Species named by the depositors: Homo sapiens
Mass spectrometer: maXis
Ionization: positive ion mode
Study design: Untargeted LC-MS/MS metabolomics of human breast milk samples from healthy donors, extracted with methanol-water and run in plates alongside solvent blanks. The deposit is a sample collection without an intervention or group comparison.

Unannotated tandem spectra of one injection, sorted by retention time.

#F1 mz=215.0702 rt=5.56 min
strong (>30%): 184.113 212.107
medium (5-30%): 156.081 185.115 213.110
weak (<5%): 168.079

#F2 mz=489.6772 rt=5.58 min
strong (>30%): 268.097 314.086 319.096 328.101 333.112 342.117
medium (5-30%): 269.100 286.108 305.081 334.105 343.120 388.107 489.676
weak (<5%): 294.101 316.086 329.104 370.096

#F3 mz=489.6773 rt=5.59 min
strong (>30%): 268.097 314.086 319.096 328.101 333.112 342.117
medium (5-30%): 269.100 286.108 294.100 305.080 316.085 329.103 334.100 343.120 370.096 378.086 388.107 489.677
weak (<5%): 276.090 298.075 360.076

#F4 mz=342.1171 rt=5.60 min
strong (>30%): 268.097
medium (5-30%): 184.112 212.107 240.069 258.081 269.100 276.090 280.065 286.108 294.102 298.075 305.082 314.085 316.087 319.097 328.101 333.112 334.096 335.100 342.117

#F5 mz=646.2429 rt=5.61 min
strong (>30%): 336.121
medium (5-30%): 268.097 286.108 333.112 337.124 342.117
weak (<5%): 269.101 314.139 489.677

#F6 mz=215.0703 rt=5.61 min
strong (>30%): 184.112 212.107
medium (5-30%): 156.079 162.091 185.116 196.114 213.111

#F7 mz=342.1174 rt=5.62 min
strong (>30%): 268.097 334.097
medium (5-30%): 184.112 212.107 240.069 258.080 269.100 276.091 280.064 286.107 294.100 298.075 305.080 314.087 316.085 319.098 328.102 333.112 342.117

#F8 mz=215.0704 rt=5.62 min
strong (>30%): 184.112 212.108
medium (5-30%): 156.083 185.116 189.114 190.088 213.111
weak (<5%): 162.092

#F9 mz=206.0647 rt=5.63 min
strong (>30%): 184.113 185.117
medium (5-30%): 120.051 131.005 138.068 152.955 156.081 161.058 168.084 190.980 193.066 196.112 203.051

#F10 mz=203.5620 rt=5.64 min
strong (>30%): 184.112
medium (5-30%): 156.073 182.100 185.111 186.100 196.111
weak (<5%): 139.029 157.081 162.091 171.032 198.050

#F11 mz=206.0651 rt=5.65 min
strong (>30%): 184.113
medium (5-30%): 84.962 130.069 131.046 135.120 136.898 142.076 181.049 182.091 183.103 185.114 186.112 194.097 197.120

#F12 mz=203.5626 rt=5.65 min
strong (>30%): 184.112
medium (5-30%): 163.014 185.117 196.110
weak (<5%): 98.975 102.968 119.058 131.005 156.085 167.072 181.036 187.025 196.138

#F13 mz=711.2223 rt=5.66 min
strong (>30%): 398.091 416.101
medium (5-30%): 336.121 399.092 417.105

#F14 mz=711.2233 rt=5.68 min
strong (>30%): 398.093 416.102
medium (5-30%): 336.121 399.095 417.104
weak (<5%): 711.223

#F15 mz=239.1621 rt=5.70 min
strong (>30%): 184.112 212.108
medium (5-30%): 108.987 121.021 151.029 156.078 159.042 169.086 171.109 185.116 196.110 200.102 213.111 219.091 224.113
weak (<5%): 132.081

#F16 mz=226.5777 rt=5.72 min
strong (>30%): 184.112 212.107
medium (5-30%): 156.082 213.110
weak (<5%): 168.081 205.030

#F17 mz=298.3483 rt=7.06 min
strong (>30%): 186.225 298.349
medium (5-30%): 158.194 293.163
weak (<5%): 134.010 153.889 156.175 159.195 191.182 196.885 203.114 211.011 215.060 238.909 263.003 267.004

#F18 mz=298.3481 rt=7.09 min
strong (>30%): 158.189 298.349
medium (5-30%): 109.101 146.852 184.210 185.112 186.221 187.223 190.904 202.894 221.010 232.914 237.120 238.042 255.160 257.100 265.035 268.013 269.165 290.898
weak (<5%): 243.104 284.173

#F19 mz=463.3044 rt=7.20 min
strong (>30%): 463.301
medium (5-30%): 194.941 199.098 206.965 212.890 225.087 263.004 275.101 305.877 321.201 323.037 335.796 337.024 438.238
weak (<5%): 120.988 213.045 215.011 216.066 267.992 298.912 351.058 371.216

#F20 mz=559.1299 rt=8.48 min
strong (>30%): 559.131
medium (5-30%): 132.999 165.080 169.052 171.063 201.079 203.019 214.890 225.043 232.902 257.009 287.012 296.896 299.062 301.063 302.075 330.798 358.070 362.044 374.704 477.141 477.216

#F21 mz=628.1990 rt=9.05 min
strong (>30%): 223.065 225.045 285.010 299.061 355.070 356.073 359.029
medium (5-30%): 167.055 224.064 226.056 267.002 281.054 286.011 287.004 300.062 341.025 357.066 360.033 371.106 373.083 374.082 429.086

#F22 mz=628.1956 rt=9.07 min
strong (>30%): 223.065 225.044 285.010 299.063 355.072 359.032
medium (5-30%): 167.055 224.065 226.043 267.000 281.052 286.015 287.014 300.063 301.058 303.023 356.069 357.069 360.034 371.111 372.103 373.087

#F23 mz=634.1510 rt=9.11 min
strong (>30%): 634.148
medium (5-30%): 146.057 153.126 225.063 227.098 248.206 264.270 284.818 288.902 302.058 321.138 342.047 356.091 359.030 359.093 377.202 433.085 437.036 479.008 581.265 608.161 632.615

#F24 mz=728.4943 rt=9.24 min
strong (>30%): 184.075 728.501
medium (5-30%): 97.105 161.139 185.037 185.887 300.059 337.271 339.291 340.300 367.315 372.243 389.253 390.281 430.290 447.305 449.322 505.325 518.833 563.371 621.421 679.459

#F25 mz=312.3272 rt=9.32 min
strong (>30%): 312.329
medium (5-30%): 173.084 189.104 208.969 212.105 219.869 239.105 252.123 253.873 268.113 269.100 273.874
weak (<5%): 116.104 130.116 155.884

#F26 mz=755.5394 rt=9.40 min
strong (>30%): 184.073 563.371
medium (5-30%): 99.082 117.093 158.030 159.138 175.139 179.180 253.279 313.205 361.276 367.327 389.252 448.294 505.338 621.428 679.459 694.511 714.901 737.502 738.515 753.583

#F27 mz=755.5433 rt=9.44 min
strong (>30%): 117.093 184.076 389.251 447.297 505.335 563.382
medium (5-30%): 156.094 175.134 233.174 297.199 313.197 331.213 363.291 367.737 387.228 429.290 612.549 622.433 679.466 680.469 719.509 737.506

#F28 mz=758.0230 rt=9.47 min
strong (>30%): 184.074
medium (5-30%): 758.022
weak (<5%): 563.357 756.513

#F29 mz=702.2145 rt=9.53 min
strong (>30%): 223.066 285.011 299.062 355.073 359.029
medium (5-30%): 167.056 224.066 225.041 268.982 281.049 286.013 297.080 300.066 303.024 341.021 356.072 357.069 360.033 371.102 373.084 429.087 698.952

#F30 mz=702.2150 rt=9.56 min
strong (>30%): 223.065 225.043 285.010 299.064 355.069 359.033
medium (5-30%): 167.057 267.001 281.054 286.008 300.065 301.063 303.021 341.021 356.071 357.069 361.020 371.102 372.105 373.083 429.091 430.094

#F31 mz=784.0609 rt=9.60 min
strong (>30%): 184.074
medium (5-30%): 505.333
weak (<5%): 331.210 563.375

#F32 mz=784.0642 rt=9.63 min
strong (>30%): 184.073
medium (5-30%): 117.091 447.292

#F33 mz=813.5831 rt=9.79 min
strong (>30%): 184.074 505.337
medium (5-30%): 115.075 117.091 175.135 186.123 197.117 215.162 233.174 313.200 349.263 371.241 389.253 447.302 563.375 564.383 621.424 679.466 680.475 737.526 738.518 795.545

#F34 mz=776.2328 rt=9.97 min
strong (>30%): 223.065 299.063 355.070 359.028
medium (5-30%): 167.055 225.045 267.001 281.052 285.014 297.082 300.063 301.061 303.021 341.020 356.071 357.070 360.032 371.101 372.106 373.081 429.090 430.092

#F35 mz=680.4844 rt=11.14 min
strong (>30%): 495.264 496.268 551.333 607.395 608.390 663.456
medium (5-30%): 147.122 299.149 439.212 440.210 495.368 497.272 552.343 609.404 621.560 664.487 665.467
weak (<5%): 307.115 637.963

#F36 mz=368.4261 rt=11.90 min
strong (>30%): 368.425
medium (5-30%): 324.324
weak (<5%): 97.103 136.022 187.037 285.308 325.329

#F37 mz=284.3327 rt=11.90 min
strong (>30%): 284.331
medium (5-30%): 115.962 148.963 174.864 192.872 194.868 202.857 210.891 212.113 215.890 217.885 228.896 230.873 233.904 246.904 248.900 251.918 256.895
weak (<5%): 130.952 204.871 235.902 252.907
